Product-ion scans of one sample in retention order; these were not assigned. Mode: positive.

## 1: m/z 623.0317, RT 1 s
         idx          m/z  intensidade
======================================
           1      623.032          100
           2      540.004           95
           3      477.984           36
           4      558.016           34
           5      475.990           24
           6      455.982           17
           7      393.963           16
           8      413.971           14
           9      415.965           12
          10      331.943           11

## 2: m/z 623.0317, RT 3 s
         idx          m/z  intensidade
======================================
           1      623.032          100
           2      540.004           85
           3      477.985           27
           4      558.016           24
           5      393.963           19
           6      455.982           17
           7      475.988           17
           8      415.963           10
           9      541.007           10
          10      413.970            8

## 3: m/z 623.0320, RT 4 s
         idx          m/z  intensidade
======================================
           1      623.032          100
           2      540.004           86
           3      477.985           31
           4      558.015           29
           5      393.964           17
           6      475.988           16
           7      455.982           15
           8      413.971           12
           9      415.964           11
          10      331.942            7

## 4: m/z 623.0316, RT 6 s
         idx          m/z  intensidade
======================================
           1      623.032          100
           2      540.004           84
           3      477.984           30
           4      558.015           27
           5      475.989           19
           6      455.985           15
           7      393.964           15
           8      413.970           11
           9      541.006           10
          10      415.966           10

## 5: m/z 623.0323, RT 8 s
         idx          m/z  intensidade
======================================
           1      623.032          100
           2      540.003           83
           3      477.985           33
           4      558.014           28
           5      393.962           16
           6      475.990           15
           7      455.983           14
           8      415.968           11
           9      413.969           11
          10      541.007            8

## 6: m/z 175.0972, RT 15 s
         idx          m/z  intensidade
======================================
           1       70.033          100
           2      130.071           22
           3      116.044           14
           4       98.032            4
           5       84.051            4
           6       71.018            4
           7       71.033            3
           8       72.048            3
           9      158.069            3
          10      115.059            3

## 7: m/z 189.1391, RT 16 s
         idx          m/z  intensidade
======================================
           1       84.050          100
           2      144.114           14
           3      130.060           13
           4      189.138            4
           5       85.054            3
           6       85.035            2

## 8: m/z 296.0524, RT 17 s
         idx          m/z  intensidade
======================================
           1      104.079          100
           2      161.972           46
           3       86.066           37
           4      236.974           21
           5      296.051           11
           6      117.977            9
           7      148.035            7
           8      239.097            7
           9      105.082            6
          10       71.039            5

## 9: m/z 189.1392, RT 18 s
         idx          m/z  intensidade
======================================
           1       84.050          100
           2      130.060           24
           3      128.045           18
           4      144.115           14
           5       70.032           14
           6      130.025           12
           7      142.063           11
           8       82.034            8
           9      109.047            7
          10      116.044            6

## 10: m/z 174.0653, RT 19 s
         idx          m/z  intensidade
======================================
           1      114.028          100
           2       96.015           20
           3       70.033           18
           4      110.033           14
           5      128.046            8
           6       86.030            6
           7       68.017            5
           8      115.031            4
           9       82.034            3

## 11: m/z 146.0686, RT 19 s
         idx          m/z  intensidade
======================================
           1       86.030          100
           2       84.014           87
           3       87.014           68
           4       84.050           21
           5      146.069           20
           6       69.001           13
           7      144.077           11
           8      111.028            9
           9      102.026            6
          10       83.028            6

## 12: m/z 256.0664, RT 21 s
         idx          m/z  intensidade
======================================
           1      124.013          100
           2      124.974           19
           3      104.079           14
           4      184.053           10
           5       86.066            5
           6      112.024            4
           7      125.017            4
           8      123.029            3
           9      110.044            3
          10       98.955            3

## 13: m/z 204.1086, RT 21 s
         idx          m/z  intensidade
======================================
           1      158.106          100
           2       84.998           34
           3       71.027           10
           4       71.017           10
           5       70.033            6
           6      159.109            6
           7       99.015            5
           8       88.057            4
           9      134.056            4
          10      116.044            3

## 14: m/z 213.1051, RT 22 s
         idx          m/z  intensidade
======================================
           1       70.033          100
           2      116.044           34
           3      213.105           18
           4      182.072           15
           5      132.019            6
           6       98.032            5
           7       72.049            4
           8      150.032            4
           9      195.093            4
          10      109.047            3

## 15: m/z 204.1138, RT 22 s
         idx          m/z  intensidade
======================================
           1      158.106          100
           2      204.114           37
           3       84.998           17
           4       71.018           12
           5       72.049           11
           6       71.027           10
           7      159.108            5
           8      134.058            5
           9      114.029            5
          10       70.032            5

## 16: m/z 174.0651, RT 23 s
         idx          m/z  intensidade
======================================
           1      114.028          100
           2       87.014           45
           3       71.028           35
           4       96.015           25
           5       86.030           20
           6      110.032           11
           7       70.033            8
           8       69.002            7
           9      128.045            6
          10       88.058            6

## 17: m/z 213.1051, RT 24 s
         idx          m/z  intensidade
======================================
           1       70.033          100
           2      116.044           35
           3      182.071           26
           4      153.079           14
           5      213.105           12
           6      136.061            8
           7      114.028            6
           8      195.093            6
           9       86.066            4
          10      169.075            4

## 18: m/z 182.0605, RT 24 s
         idx          m/z  intensidade
======================================
           1       91.024          100
           2      119.023           56
           3      136.051           51
           4      123.018           40
           5       95.020           39
           6      163.064           20
           7      107.021           17
           8      118.038            9
           9      147.020            8
          10       77.007            6

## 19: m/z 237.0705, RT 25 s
         idx          m/z  intensidade
======================================
           1      173.049          100
           2      131.035           73
           3      191.061           44
           4      145.052           30
           5      237.070           23
           6      146.036           19
           7      132.042           15
           8      164.048           11
           9      119.035            7
          10      174.052            7

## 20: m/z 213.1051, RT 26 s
         idx          m/z  intensidade
======================================
           1       70.033          100
           2      116.043           17
           3      182.073           11
           4      153.079           10
           5      213.105            9
           6      195.092            6
           7      164.996            5
           8      123.064            4
           9       86.065            4
          10      109.047            4

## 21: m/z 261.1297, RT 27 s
         idx          m/z  intensidade
======================================
           1       86.066          100
           2       84.999           89
           3      134.035           58
           4      114.028           49
           5      130.025           38
           6       84.050           24
           7      148.039           23
           8      144.078           18
           9       84.014           16
          10      145.027           15

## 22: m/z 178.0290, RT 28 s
         idx          m/z  intensidade
======================================
           1      106.037          100
           2      134.035           43
           3       79.023           37
           4       77.007           33
           5      105.017           27
           6      132.019           16
           7       95.020           13
           8      160.017           11
           9      104.021            8
          10      124.050            8

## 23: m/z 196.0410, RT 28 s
         idx          m/z  intensidade
======================================
           1      134.035          100
           2      106.037           91
           3       79.023           17
           4      160.017           11
           5      132.019            8
           6       77.007            8
           7      124.050            7
           8      105.017            6
           9      135.038            5
          10      107.041            5

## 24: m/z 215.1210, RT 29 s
         idx          m/z  intensidade
======================================
           1      116.044          100
           2       70.033           43
           3       72.049           36
           4      182.071           12
           5      134.035            9
           6      117.048            6
           7      121.050            6
           8      138.078            5
           9      189.997            4
          10       84.051            3

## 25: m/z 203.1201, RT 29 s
         idx          m/z  intensidade
======================================
           1       86.066          100
           2      140.046           35
           3       84.050           20
           4      138.030           17
           5       98.070           11
           6      118.042           11
           7       84.014           10
           8      141.046            9
           9      103.029            9
          10      110.031            9

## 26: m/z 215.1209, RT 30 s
         idx          m/z  intensidade
======================================
           1      116.044          100
           2       72.049           99
           3       70.033           48
           4      182.071           11
           5      138.078           10
           6      134.035            9
           7      197.019            6
           8      117.047            5
           9      118.062            5
          10      110.043            4

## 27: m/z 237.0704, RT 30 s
         idx          m/z  intensidade
======================================
           1      146.036          100
           2      148.016           28
           3      173.049           26
           4      132.020           24
           5      164.048           21
           6      118.038           19
           7      191.062           16
           8      145.052           15
           9      204.010           11
          10      158.038           11

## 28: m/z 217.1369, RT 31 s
         idx          m/z  intensidade
======================================
           1      116.044          100
           2       72.048           93
           3       70.033           39
           4      117.049            8
           5       84.051            8
           6      201.051            7
           7       73.052            7
           8       71.037            6
           9      112.084            6
          10      118.059            6

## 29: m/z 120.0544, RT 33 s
         idx          m/z  intensidade
======================================
           1      103.025          100
           2       77.007           57
           3       91.025           39
           4      105.017           36
           5      104.029           22
           6       95.020           20
           7      118.037           14
           8      120.053           12
           9      102.019           11
          10       92.026            8

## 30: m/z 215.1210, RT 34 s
         idx          m/z  intensidade
======================================
           1      116.044          100
           2       72.049           36
           3       70.034           31
           4      172.111           16
           5       86.067           10
           6       98.031            9
           7      112.047            8
           8      154.099            6
           9      186.071            5
          10      170.076            5

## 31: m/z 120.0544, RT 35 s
         idx          m/z  intensidade
======================================
           1      103.026          100
           2       77.007           76
           3      105.016           38
           4       91.024           31
           5       95.020           25
           6      120.054           23
           7      118.038           10
           8      104.031           10
           9      102.017            8
          10      106.020            6

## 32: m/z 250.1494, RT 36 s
         idx          m/z  intensidade
======================================
           1      232.137          100
           2      176.070           31
           3      214.126           28
           4      136.038           23
           5      160.053           18
           6      118.038           10
           7      158.058            9
           8      187.066            9
           9      233.139            9
          10      130.096            8

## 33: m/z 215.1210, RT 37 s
         idx          m/z  intensidade
======================================
           1      116.044          100
           2       70.033           33
           3       72.048           29
           4       86.065            7
           5      100.047            6
           6       84.928            6
           7      128.045            6
           8       84.049            6
           9      117.044            6
          10      134.037            4

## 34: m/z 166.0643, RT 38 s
         idx          m/z  intensidade
======================================
           1      120.054          100
           2      103.026           88
           3      148.015           30
           4      120.018           15
           5      121.058            9
           6       93.040            8
           7       91.025            8
           8       77.007            6
           9      105.017            5
          10      106.001            4

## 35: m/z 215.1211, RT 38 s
         idx          m/z  intensidade
======================================
           1      116.044          100
           2       72.049           34
           3       70.033           32
           4       86.065            5
           5       84.051            5
           6      197.018            5
           7       86.029            4
           8      179.008            4
           9      110.044            4
          10      128.047            4

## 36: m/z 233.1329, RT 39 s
         idx          m/z  intensidade
======================================
           1       86.066          100
           2       74.028           73
           3      132.076           32
           4      187.124           27
           5       84.050           17
           6      142.098           15
           7       79.021           11
           8      214.125           11
           9      130.041           10
          10      130.062            8

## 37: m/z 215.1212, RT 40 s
         idx          m/z  intensidade
======================================
           1      116.044          100
           2       72.049           37
           3       70.032           35
           4      128.045            9
           5       86.065            9
           6      152.047            7
           7      100.048            6
           8       84.929            5
           9      134.033            4
          10      155.046            4

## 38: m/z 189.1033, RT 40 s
         idx          m/z  intensidade
======================================
           1       86.066          100
           2      132.077           12
           3       69.038           10
           4       84.048           10
           5       95.031           10
           6      143.094            9
           7       87.070            9
           8      107.021            6
           9      141.082            6
          10       79.023            6

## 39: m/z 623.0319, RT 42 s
         idx          m/z  intensidade
======================================
           1      623.032          100
           2      540.004           80
           3      477.985           32
           4      558.014           27
           5      475.988           17
           6      455.981           15
           7      393.961           15
           8      541.008           10
           9      413.972           10
          10      415.968            9

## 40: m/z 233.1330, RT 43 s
         idx          m/z  intensidade
======================================
           1       84.998          100
           2       74.028           74
           3       86.066           48
           4      132.077           28
           5      120.054           16
           6      173.061           15
           7       86.001           13
           8      187.123           12
           9      142.098            9
          10      144.077            9

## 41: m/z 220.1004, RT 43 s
         idx          m/z  intensidade
======================================
           1      120.055          100
           2      133.063           66
           3      103.027           36
           4      124.050           32
           5      177.056           19
           6      105.043           18
           7       90.025           17
           8       97.995           16
           9       95.021           15
          10      148.052           15

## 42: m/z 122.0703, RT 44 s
         idx          m/z  intensidade
======================================
           1      105.042          100
           2      103.026           77
           3       77.007           56
           4       79.023           38
           5      105.017           34
           6       95.020           28
           7      106.045           12
           8      104.030           10
           9       80.026            4
          10      106.020            3

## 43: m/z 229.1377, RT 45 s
         idx          m/z  intensidade
======================================
           1       70.033          100
           2       84.998           49
           3      127.007           26
           4       86.066           16
           5      170.000           16
           6       84.050           16
           7      105.042           10
           8      229.140            9
           9      110.046            7
          10      130.042            7

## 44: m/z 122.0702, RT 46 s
         idx          m/z  intensidade
======================================
           1      105.042          100
           2      103.026           68
           3       77.007           59
           4      105.017           38
           5       79.023           36
           6       95.020           21
           7      106.045           14
           8      104.030            7
           9       78.011            6
          10       80.027            4

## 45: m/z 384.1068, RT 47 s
         idx          m/z  intensidade
======================================
           1      252.057          100
           2      162.055           29
           3      234.045           21
           4      192.032           17
           5      136.037           15
           6      206.048           15
           7      188.037           13
           8      253.060           11
           9      384.107            3
          10      193.036            2

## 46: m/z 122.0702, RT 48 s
         idx          m/z  intensidade
======================================
           1      105.042          100
           2      103.026           83
           3       77.007           54
           4       79.023           44
           5      105.017           36
           6       95.020           29
           7      106.045           15
           8      104.030            8
           9       78.011            5
          10       80.027            3

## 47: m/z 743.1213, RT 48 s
         idx          m/z  intensidade
======================================
           1      622.029          100
           2      122.070           17
           3      105.042           17
           4      623.031           15
           5      540.000            2

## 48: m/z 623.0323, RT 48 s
         idx          m/z  intensidade
======================================
           1      623.031          100
           2      540.003           79
           3      477.985           28
           4      558.014           24
           5      393.961           15
           6      475.988           15
           7      455.981           14
           8      415.967           11
           9      541.005            9
          10      413.970            8

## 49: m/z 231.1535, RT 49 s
         idx          m/z  intensidade
======================================
           1       86.066          100
           2       84.998           22
           3      127.008           15
           4      116.044            8
           5       69.037            7
           6       70.034            6
           7       87.069            4
           8      119.064            4
           9      110.044            3
          10      117.044            2

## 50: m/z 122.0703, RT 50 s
         idx          m/z  intensidade
======================================
           1      105.042          100
           2       77.007           58
           3      103.026           55
           4       79.023           34
           5      105.017           28
           6       95.019           22
           7      104.031           11
           8      106.045           11
           9       78.010            4
          10      106.022            3

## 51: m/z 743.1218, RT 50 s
         idx          m/z  intensidade
======================================
           1      622.029          100
           2      105.042           16
           3      122.070           15
           4      623.033           15
           5      540.004            3
           6      624.033            2

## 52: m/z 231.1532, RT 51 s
         idx          m/z  intensidade
======================================
           1       86.066          100
           2      116.044           30
           3      173.050           23
           4       70.033           21
           5       84.998           13
           6       69.038            8
           7      127.007            7
           8       72.048            4
           9       87.071            4
          10      110.042            4

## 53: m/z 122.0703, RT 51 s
         idx          m/z  intensidade
======================================
           1      105.042          100
           2      103.026           76
           3       77.007           45
           4      105.017           40
           5       79.023           34
           6       95.020           26
           7      106.044           20
           8       80.016            5
           9      104.028            4
          10       78.011            4

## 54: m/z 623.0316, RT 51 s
         idx          m/z  intensidade
======================================
           1      623.032          100
           2      540.003           78
           3      477.984           26
           4      558.015           23
           5      393.963           15
           6      455.982           14
           7      475.990           14
           8      413.971           11
           9      331.943            9
          10      415.965            8

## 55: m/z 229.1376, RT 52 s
         idx          m/z  intensidade
======================================
           1       86.066          100
           2       70.033           94
           3      116.043           93
           4      173.050           12
           5       69.037           11
           6      127.005            6
           7      110.042            6
           8       71.037            5
           9      135.030            5
          10       84.050            4

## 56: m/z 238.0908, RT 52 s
         idx          m/z  intensidade
======================================
           1      238.091          100
           2      151.039           49
           3      220.079           46
           4      150.031           42
           5      195.033           25
           6      194.097           21
           7      148.088           16
           8      177.020           15
           9      176.086           12
          10      152.047           10

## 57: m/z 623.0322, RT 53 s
         idx          m/z  intensidade
======================================
           1      623.031          100
           2      540.003           83
           3      477.986           33
           4      558.013           25
           5      393.962           16
           6      455.982           15
           7      475.990           15
           8      413.970           10
           9      331.943           10
          10      415.965            9

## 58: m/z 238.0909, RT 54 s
         idx          m/z  intensidade
======================================
           1      238.091          100
           2      151.040           71
           3      150.032           60
           4      220.079           57
           5      195.033           24
           6      194.097           24
           7      177.021           20
           8      148.088           16
           9      162.068           15
          10      176.086           14

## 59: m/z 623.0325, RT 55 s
         idx          m/z  intensidade
======================================
           1      623.031          100
           2      540.004           80
           3      477.986           34
           4      558.015           25
           5      393.964           16
           6      475.990           16
           7      455.984           14
           8      413.971           11
           9      415.966           10
          10      541.007            8

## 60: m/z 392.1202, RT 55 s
         idx          m/z  intensidade
======================================
           1      185.077          100
           2      125.999           32
           3      230.122           28
           4      227.046           24
           5      309.168           18
           6      127.007           14
           7      289.049           14
           8      212.110           12
           9      186.082           12
          10      164.085           11

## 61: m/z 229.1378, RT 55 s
         idx          m/z  intensidade
======================================
           1      116.044          100
           2       86.066           75
           3       70.033           42
           4       69.038            5
           5       87.070            5
           6       72.048            4
           7      127.005            4
           8      117.047            3
           9      158.062            3
          10      211.070            3

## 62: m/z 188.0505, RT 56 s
         idx          m/z  intensidade
======================================
           1      118.039          100
           2      143.049           74
           3      115.027           39
           4      146.036           37
           5      144.056           28
           6      142.041           25
           7       91.025           21
           8      117.032           15
           9      170.038           14
          10      119.042            8

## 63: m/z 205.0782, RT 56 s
         idx          m/z  intensidade
======================================
           1      146.036          100
           2      118.038           98
           3      144.057           41
           4      143.049           40
           5      132.056           27
           6      142.041           22
           7      170.038           19
           8      115.027           16
           9      159.069           16
          10      188.050           15

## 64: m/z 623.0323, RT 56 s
         idx          m/z  intensidade
======================================
           1      623.032          100
           2      540.003           82
           3      477.984           28
           4      558.014           28
           5      475.990           19
           6      455.982           16
           7      393.964           15
           8      413.968           12
           9      415.965           12
          10      541.007           10

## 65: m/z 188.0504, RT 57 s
         idx          m/z  intensidade
======================================
           1      118.039          100
           2      143.049           70
           3      115.027           38
           4      146.036           29
           5      142.041           26
           6      144.056           26
           7       91.025           19
           8      117.031           19
           9      170.038           10
          10      116.033            7

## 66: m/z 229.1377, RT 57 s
         idx          m/z  intensidade
======================================
           1      116.044          100
           2       86.066           70
           3       70.032           29
           4       72.049           23
           5      121.050           21
           6       69.037            9
           7      169.058            6
           8      211.072            5
           9      117.049            4
          10      132.077            3

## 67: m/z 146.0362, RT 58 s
         idx          m/z  intensidade
======================================
           1      117.031          100
           2       91.025           85
           3      118.039           55
           4      143.048           40
           5      144.057           39
           6      115.027           25
           7       92.028           10
           8      119.041            9
           9       90.017            8
          10       89.009            7

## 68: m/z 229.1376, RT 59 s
         idx          m/z  intensidade
======================================
           1      116.044          100
           2       86.066           65
           3       70.033           22
           4      121.050           16
           5       72.049           13
           6      169.058           11
           7      211.071            5
           8       84.014            5
           9       69.038            4
          10      117.046            2

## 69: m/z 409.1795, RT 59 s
         idx          m/z  intensidade
======================================
           1      188.050          100
           2      146.036           32
           3      189.055           13
           4      205.079           13
           5      159.068            5
           6      144.056            5
           7      147.040            3
           8      132.056            2
           9      118.039            2
          10      170.038            2

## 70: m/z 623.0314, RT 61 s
         idx          m/z  intensidade
======================================
           1      623.031          100
           2      540.003           90
           3      477.985           28
           4      558.015           25
           5      393.963           17
           6      475.988           16
           7      455.984           14
           8      415.966           12
           9      541.005           11
          10      413.969            9

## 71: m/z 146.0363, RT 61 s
         idx          m/z  intensidade
======================================
           1       91.025          100
           2      118.039           56
           3      117.030           40
           4      143.048           32
           5      144.055           25
           6      115.028           11
           7       90.017            9
           8      116.032            7
           9       92.029            6
          10       89.008            6

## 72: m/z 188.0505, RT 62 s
         idx          m/z  intensidade
======================================
           1      118.038          100
           2      143.049           74
           3      115.027           40
           4      144.056           24
           5      146.036           24
           6      142.041           20
           7       91.024           20
           8      117.032           18
           9      170.039           10
          10      116.033            7

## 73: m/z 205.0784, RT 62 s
         idx          m/z  intensidade
======================================
           1      118.038          100
           2      146.036           88
           3      144.057           40
           4      143.049           40
           5      132.056           26
           6      142.041           22
           7      170.038           17
           8      115.027           17
           9      130.040           15
          10      159.069           14

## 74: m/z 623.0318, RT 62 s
         idx          m/z  intensidade
======================================
           1      623.031          100
           2      540.004           83
           3      477.984           35
           4      558.015           27
           5      475.989           18
           6      455.982           16
           7      393.963           16
           8      415.966           11
           9      413.968           11
          10      331.943            9

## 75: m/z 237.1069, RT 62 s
         idx          m/z  intensidade
======================================
           1      120.054          100
           2      105.041           29
           3      166.065           16
           4      121.057           11
           5      103.026           11
           6      189.083            8
           7      132.057            5
           8      190.067            5
           9       95.020            4
          10      149.037            4

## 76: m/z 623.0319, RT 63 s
         idx          m/z  intensidade
======================================
           1      623.032          100
           2      540.003           84
           3      477.984           33
           4      558.014           29
           5      393.963           19
           6      475.989           17
           7      455.983           15
           8      413.970           11
           9      331.944           10
          10      415.966           10

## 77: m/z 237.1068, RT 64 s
         idx          m/z  intensidade
======================================
           1      120.054          100
           2      189.082           29
           3      105.042           29
           4      103.026           17
           5      121.050           13
           6      144.057           11
           7      166.064           11
           8       79.024            8
           9      110.045            7
          10      146.037            6

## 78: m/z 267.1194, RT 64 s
         idx          m/z  intensidade
======================================
           1      120.054          100
           2      166.064           44
           3      136.036           36
           4       97.940           27
           5      140.976           22
           6      146.037           21
           7      164.048           20
           8       84.051           17
           9       74.028           14
          10      118.040           14

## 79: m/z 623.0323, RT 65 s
         idx          m/z  intensidade
======================================
           1      623.031          100
           2      540.003           97
           3      477.985           37
           4      558.015           28
           5      475.990           22
           6      393.963           20
           7      455.981           17
           8      415.965           14
           9      413.969           14
          10      541.006           12

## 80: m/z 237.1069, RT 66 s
         idx          m/z  intensidade
======================================
           1      189.082          100
           2      120.055           59
           3      121.050           39
           4      105.042           35
           5      144.054           24
           6      146.036           17
           7      172.053           16
           8      103.025           12
           9       94.034           12
          10      190.084           11

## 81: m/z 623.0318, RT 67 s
         idx          m/z  intensidade
======================================
           1      623.032          100
           2      540.003           93
           3      477.985           37
           4      558.016           31
           5      475.989           20
           6      455.984           19
           7      393.963           18
           8      415.966           13
           9      413.968           11
          10      331.942            9

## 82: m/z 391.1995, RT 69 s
         idx          m/z  intensidade
======================================
           1      230.122          100
           2      355.175           35
           3      307.152           22
           4      212.109           16
           5      164.085           15
           6      309.168           10
           7      231.125           10
           8      116.044            9
           9      248.133            8
          10      242.086            8

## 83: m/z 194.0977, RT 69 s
         idx          m/z  intensidade
======================================
           1      105.042          100
           2      134.070           11
           3      103.027           10
           4       77.007            9
           5      106.042            7
           6      135.018            6
           7      119.048            6
           8      133.065            5
           9      194.098            4
          10       79.028            4

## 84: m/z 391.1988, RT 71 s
         idx          m/z  intensidade
======================================
           1      230.122          100
           2      307.151           46
           3      355.175           25
           4      116.044           16
           5      231.126           14
           6      309.169           14
           7      212.109           13
           8      164.083           11
           9      213.116           11
          10       86.067            8

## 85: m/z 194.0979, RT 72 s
         idx          m/z  intensidade
======================================
           1      105.042          100
           2      103.027           15
           3      134.071           10
           4      148.087            7
           5      151.038            5
           6      176.085            5
           7       79.024            5
           8      133.064            5
           9      106.045            4
          10      194.101            4

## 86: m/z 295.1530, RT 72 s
         idx          m/z  intensidade
======================================
           1      136.037          100
           2      120.054           23
           3       86.067           13
           4      165.033            8
           5      166.064            6
           6       84.014            4
           7      119.008            4
           8      231.095            4
           9      102.026            3
          10       69.038            3

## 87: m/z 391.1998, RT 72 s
         idx          m/z  intensidade
======================================
           1      230.122          100
           2      355.177           37
           3      307.152           22
           4      212.111           18
           5      116.044           14
           6      164.086           10
           7      231.125           10
           8      130.977            9
           9      248.133            9
          10      308.156            9

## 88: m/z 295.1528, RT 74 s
         idx          m/z  intensidade
======================================
           1      136.037          100
           2      120.054           63
           3       86.067           50
           4      165.032           17
           5       84.013           15
           6      166.064           14
           7      140.997           14
           8      143.013           13
           9      137.051            6
          10      119.020            6

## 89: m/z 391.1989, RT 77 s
         idx          m/z  intensidade
======================================
           1      230.122          100
           2      307.152           25
           3      355.176           21
           4      164.084           12
           5      308.157           10
           6      212.112           10
           7      309.168            9
           8      231.128            9
           9      116.045            8
          10      356.178            7

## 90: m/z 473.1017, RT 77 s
         idx          m/z  intensidade
======================================
           1      175.013          100
           2      473.101           11
           3      403.127           10
           4      110.044            9
           5      116.041            7
           6      225.103            6
           7      227.085            6
           8      176.017            6
           9       86.066            6
          10      269.090            6

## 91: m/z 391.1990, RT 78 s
         idx          m/z  intensidade
======================================
           1      230.122          100
           2      355.176           24
           3      307.153           22
           4      212.110           15
           5      231.125           13
           6      164.085            9
           7      229.138            9
           8      116.044            9
           9      373.185            7
          10      248.133            6

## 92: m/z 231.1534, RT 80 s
         idx          m/z  intensidade
======================================
           1       72.049          100
           2      116.044           58
           3       86.066           43
           4       70.033           25
           5      132.076            6
           6       87.070            4
           7      186.080            3
           8       73.054            3
           9      148.055            3
          10      146.036            2

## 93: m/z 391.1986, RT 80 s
         idx          m/z  intensidade
======================================
           1      230.122          100
           2      307.153           40
           3      355.176           26
           4      212.111           18
           5      129.076           12
           6      164.085           11
           7      116.043           10
           8      231.125           10
           9      194.095            8
          10       86.067            8

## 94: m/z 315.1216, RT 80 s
         idx          m/z  intensidade
======================================
           1      134.035          100
           2      118.039           12
           3      164.047           11
           4      135.038           10
           5      106.037            4
           6      120.053            4
           7       91.025            3
           8      170.034            2
           9       84.053            2

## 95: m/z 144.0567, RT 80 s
         idx          m/z  intensidade
======================================
           1      144.056          100
           2      115.028           70
           3      117.031           47
           4       91.025           28
           5      116.034           21
           6      142.043           19
           7       89.008           17
           8      128.026           12
           9      127.030           10
          10      118.038            9

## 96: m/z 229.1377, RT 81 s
         idx          m/z  intensidade
======================================
           1      116.044          100
           2       86.066           46
           3       72.048           44
           4       70.033           28
           5      121.050           13
           6       84.053            7
           7      181.074            5
           8      194.063            5
           9      129.078            4
          10      135.066            4

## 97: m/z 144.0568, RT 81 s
         idx          m/z  intensidade
======================================
           1      144.056          100
           2      115.027           82
           3      117.033           53
           4       91.024           38
           5      142.040           18
           6      116.032           17
           7      127.029           17
           8      128.024           15
           9      103.025            8
          10       89.009            7

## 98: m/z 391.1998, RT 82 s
         idx          m/z  intensidade
======================================
           1      230.122          100
           2      307.152           32
           3      355.175           30
           4      212.109           21
           5      164.084           15
           6      231.125           12
           7      373.187           11
           8      229.136            9
           9      129.078            9
          10      356.180            8

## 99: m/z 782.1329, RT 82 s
         idx          m/z  intensidade
======================================
           1      144.056          100
           2      161.084           20
           3      622.030           18
           4      145.060           13
           5      175.012            3
           6      162.087            2
           7      623.025            2

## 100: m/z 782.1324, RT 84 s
         idx          m/z  intensidade
======================================
           1      144.056          100
           2      161.085           32
           3      622.028           27
           4      145.059           24
           5      623.023            9
           6      175.013            8
           7      162.086            5
           8      157.058            4
           9      273.100            3

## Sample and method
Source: Lepiota spheniscuspora
Mass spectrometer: impact HD
Study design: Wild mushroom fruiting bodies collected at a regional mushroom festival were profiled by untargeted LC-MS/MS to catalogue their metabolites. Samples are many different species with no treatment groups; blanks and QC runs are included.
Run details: extract: methanol; setting: wild collected, mushroom festival, rural; material: mushroom fruiting body tissue
Study: Mount Pisgah Mushrooms 2019 Samples
Accession: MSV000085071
